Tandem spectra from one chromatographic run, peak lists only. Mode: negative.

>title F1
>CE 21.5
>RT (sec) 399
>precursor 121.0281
63.5970(1.8)
67.2861(1.6)
69.5854(29.6)
92.7952(1.8)
97.2659(2.6)
110.5311(1.9)
121.0281(100.0)

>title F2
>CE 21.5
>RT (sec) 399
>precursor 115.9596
71.1948(11.3)
99.9243(100.0)
115.9596(8.2)

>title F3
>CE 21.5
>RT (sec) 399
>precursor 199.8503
78.8798(0.7)
81.0025(0.6)
99.9239(4.0)
199.8501(100.0)

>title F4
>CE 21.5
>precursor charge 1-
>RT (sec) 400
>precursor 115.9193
99.9243(10.7)
115.9193(100.0)

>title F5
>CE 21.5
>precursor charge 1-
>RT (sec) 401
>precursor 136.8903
50.9414(2.1)
93.0329(7.7)
93.0445(3.0)
95.1226(2.5)
136.8904(100.0)

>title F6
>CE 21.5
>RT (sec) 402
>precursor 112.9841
59.0487(1.1)
68.9942(100.0)
112.9841(9.7)

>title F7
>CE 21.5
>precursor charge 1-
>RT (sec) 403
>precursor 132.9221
100.9320(6.9)
115.9193(100.0)
116.9195(4.5)
132.9221(19.2)

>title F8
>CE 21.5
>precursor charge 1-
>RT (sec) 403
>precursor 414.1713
99.9242(54.1)
100.9319(21.8)
101.0428(10.0)
115.9194(28.4)
144.9224(53.5)
162.1482(8.5)
348.1424(8.0)
369.1727(100.0)
391.9716(8.8)

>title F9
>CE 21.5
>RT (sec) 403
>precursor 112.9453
68.9942(100.0)

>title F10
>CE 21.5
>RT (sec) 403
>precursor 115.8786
70.8873(6.8)
70.8916(6.4)
99.9242(100.0)
115.8822(5.9)

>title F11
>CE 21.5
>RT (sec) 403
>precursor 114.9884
53.0003(2.1)
68.9941(13.4)
82.0390(2.1)
97.9299(10.2)
99.9242(100.0)
110.8979(2.0)

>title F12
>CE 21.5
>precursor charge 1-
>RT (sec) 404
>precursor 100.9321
73.9917(0.5)
100.9321(100.0)

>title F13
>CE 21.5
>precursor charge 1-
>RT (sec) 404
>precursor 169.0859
97.0644(6.9)
125.0957(100.0)
169.0860(33.7)

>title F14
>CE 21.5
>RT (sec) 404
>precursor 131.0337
76.9754(5.0)
85.0642(8.2)
87.0436(15.9)
98.9373(7.2)
99.9243(58.6)
106.1188(7.2)
113.9247(100.0)
125.9212(5.0)
131.0336(9.5)

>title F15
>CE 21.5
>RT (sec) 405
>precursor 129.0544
71.0489(100.0)
90.7176(18.3)
99.9243(32.4)
129.0537(28.9)

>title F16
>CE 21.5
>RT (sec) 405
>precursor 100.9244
99.9243(38.7)
100.8925(0.6)
100.8990(0.7)
100.9245(43.5)
100.9321(100.0)

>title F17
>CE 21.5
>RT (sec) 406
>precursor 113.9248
54.9628(1.4)
68.9942(34.9)
69.9975(29.0)
70.9067(9.1)
97.9299(10.2)
100.9179(1.2)
108.9880(1.4)
113.9248(100.0)

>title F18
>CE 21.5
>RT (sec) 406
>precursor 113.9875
58.9046(3.4)
68.9942(100.0)
69.9976(94.2)
97.9298(29.7)
113.9875(18.1)

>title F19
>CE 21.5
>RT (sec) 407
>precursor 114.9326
68.9942(13.2)
71.0486(3.4)
75.9116(2.1)
97.9299(11.5)
99.9243(86.3)
114.9326(100.0)

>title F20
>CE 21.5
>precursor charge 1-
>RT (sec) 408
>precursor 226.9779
68.9941(8.1)
70.9260(8.9)
70.9300(3.0)
91.9677(1.7)
112.9841(100.0)
178.8380(1.5)

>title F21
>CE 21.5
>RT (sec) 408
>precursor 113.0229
68.9942(100.0)
70.0224(2.6)

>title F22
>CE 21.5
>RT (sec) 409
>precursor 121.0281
50.3861(1.6)
54.5708(1.6)
64.6076(1.6)
70.0153(18.0)
71.5605(1.7)
87.8180(1.9)
93.4214(1.9)
121.0281(100.0)

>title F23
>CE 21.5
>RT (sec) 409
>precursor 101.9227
99.9242(100.0)
101.9225(41.5)

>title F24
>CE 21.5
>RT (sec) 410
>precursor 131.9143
76.0388(1.0)
99.9242(12.6)
100.9254(1.2)
100.9321(6.1)
115.9193(100.0)

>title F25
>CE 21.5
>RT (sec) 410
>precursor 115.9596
99.9243(100.0)
115.9608(5.5)

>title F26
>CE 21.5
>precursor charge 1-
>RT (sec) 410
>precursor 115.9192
70.6245(1.1)
99.9242(9.9)
115.9193(100.0)

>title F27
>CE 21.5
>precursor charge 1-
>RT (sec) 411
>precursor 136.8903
93.0329(9.1)
136.8904(100.0)

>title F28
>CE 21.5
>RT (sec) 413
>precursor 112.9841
68.9942(100.0)
71.0161(1.4)
112.9841(9.5)

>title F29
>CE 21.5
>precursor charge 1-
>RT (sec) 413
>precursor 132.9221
100.9320(6.8)
115.9193(100.0)
116.9196(4.5)
132.9221(20.1)

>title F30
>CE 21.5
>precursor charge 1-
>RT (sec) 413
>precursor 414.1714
99.9241(50.2)
100.9320(20.1)
115.9191(32.0)
144.9221(41.7)
369.1736(100.0)

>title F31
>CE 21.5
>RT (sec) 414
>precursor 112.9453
68.9942(100.0)

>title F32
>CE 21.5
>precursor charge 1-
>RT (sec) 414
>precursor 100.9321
70.8856(0.9)
70.8899(3.0)
100.9321(100.0)

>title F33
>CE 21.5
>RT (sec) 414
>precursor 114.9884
68.9940(12.9)
70.9947(2.0)
97.9298(8.4)
99.9243(100.0)

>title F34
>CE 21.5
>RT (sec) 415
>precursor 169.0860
71.0487(10.2)
104.1353(6.2)
125.0958(100.0)
137.9080(8.8)
169.0859(29.7)

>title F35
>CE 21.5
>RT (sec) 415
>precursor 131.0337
85.0642(8.0)
87.0434(14.5)
99.9243(54.3)
113.9247(100.0)
128.9627(6.2)
131.0331(7.9)

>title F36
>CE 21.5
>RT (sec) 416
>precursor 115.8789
99.9242(100.0)
115.8776(6.2)

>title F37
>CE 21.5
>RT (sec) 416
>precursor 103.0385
57.0331(100.0)
73.0738(19.5)
100.9243(74.1)
103.0383(45.0)

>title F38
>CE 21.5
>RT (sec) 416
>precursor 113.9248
59.0488(1.8)
68.9942(34.2)
69.9975(30.9)
97.9296(10.0)
113.9248(100.0)

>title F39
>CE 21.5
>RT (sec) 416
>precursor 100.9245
99.9243(33.1)
100.9245(40.6)
100.9321(100.0)
100.9619(0.7)
101.0228(0.5)

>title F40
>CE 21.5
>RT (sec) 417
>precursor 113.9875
52.9889(3.8)
68.9942(100.0)
69.9975(85.5)
97.9298(29.6)
102.9860(3.4)
113.9875(18.5)

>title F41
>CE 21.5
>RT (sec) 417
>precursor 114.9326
68.9942(13.9)
97.9298(8.0)
99.9242(75.6)
114.9326(100.0)

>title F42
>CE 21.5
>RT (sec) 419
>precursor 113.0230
68.9942(100.0)

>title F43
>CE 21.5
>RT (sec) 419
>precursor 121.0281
52.4490(1.8)
54.6373(1.6)
70.7795(8.7)
86.4849(1.6)
89.6565(1.6)
121.0281(100.0)

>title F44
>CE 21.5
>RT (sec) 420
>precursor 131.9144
62.9651(1.0)
99.9243(12.6)
100.9320(5.2)
102.9419(1.1)
115.9193(100.0)
125.1199(1.1)

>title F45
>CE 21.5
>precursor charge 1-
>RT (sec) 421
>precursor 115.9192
99.9243(9.2)
100.9239(0.5)
115.9193(100.0)

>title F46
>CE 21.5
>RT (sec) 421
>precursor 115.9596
99.9243(100.0)
115.9596(6.4)

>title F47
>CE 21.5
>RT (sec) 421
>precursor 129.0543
57.9194(50.6)
60.9963(50.6)
64.9293(50.9)
88.8821(48.3)
99.9244(56.8)
115.1184(63.8)
129.0541(100.0)

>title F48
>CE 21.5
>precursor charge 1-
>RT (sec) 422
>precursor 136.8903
93.0331(6.7)
93.0445(4.4)
136.8905(100.0)

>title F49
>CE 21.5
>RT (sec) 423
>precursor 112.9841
68.9942(100.0)
70.9245(1.9)
112.9842(9.6)

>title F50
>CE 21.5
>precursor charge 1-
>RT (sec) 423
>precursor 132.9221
71.0171(2.4)
100.9321(4.7)
115.9193(100.0)
116.9195(3.9)
132.9221(21.6)

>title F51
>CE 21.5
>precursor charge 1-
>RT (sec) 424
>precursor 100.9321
99.9243(40.9)
100.8975(0.7)
100.9245(49.1)
100.9321(100.0)

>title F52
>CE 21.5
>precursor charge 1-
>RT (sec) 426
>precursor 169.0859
80.0259(8.1)
97.1321(7.2)
125.0958(100.0)
169.0859(33.0)

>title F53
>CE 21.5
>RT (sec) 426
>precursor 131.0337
85.0644(11.8)
87.0435(23.1)
99.9242(58.4)
107.8957(9.0)
113.9249(100.0)
131.0336(19.5)

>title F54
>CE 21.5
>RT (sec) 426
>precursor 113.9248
68.9942(30.0)
69.9975(26.3)
97.9299(12.0)
113.9248(100.0)

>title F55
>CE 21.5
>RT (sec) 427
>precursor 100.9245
55.9621(1.2)
83.9288(1.4)
100.9245(100.0)

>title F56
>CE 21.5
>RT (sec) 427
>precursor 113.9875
68.9942(100.0)
69.9975(80.7)
97.9299(30.0)
113.9874(17.0)

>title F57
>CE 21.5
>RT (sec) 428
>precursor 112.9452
68.9942(100.0)
70.6337(1.3)

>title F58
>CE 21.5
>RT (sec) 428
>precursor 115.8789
97.9299(5.5)
99.9242(100.0)
115.8775(6.0)

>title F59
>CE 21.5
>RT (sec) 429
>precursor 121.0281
70.0220(21.5)
91.1210(1.8)
106.0844(1.7)
121.0281(100.0)

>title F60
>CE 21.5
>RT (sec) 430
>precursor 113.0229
68.9942(100.0)

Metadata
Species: Solanum lycopersicum
Instrument: Thermo Q Exactive Plus Orbitrap
Sample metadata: strain: Moneymaker; method: C30 reversed phase, negative mode; treatment: hypoxia (48 h waterlogging); material: roots; extract: isopropanol/chloroform/methanol lipid extraction; chromatography: Reversed phase; Thermo Accucore C30 (150 x 2.1mm,2.6um)
Data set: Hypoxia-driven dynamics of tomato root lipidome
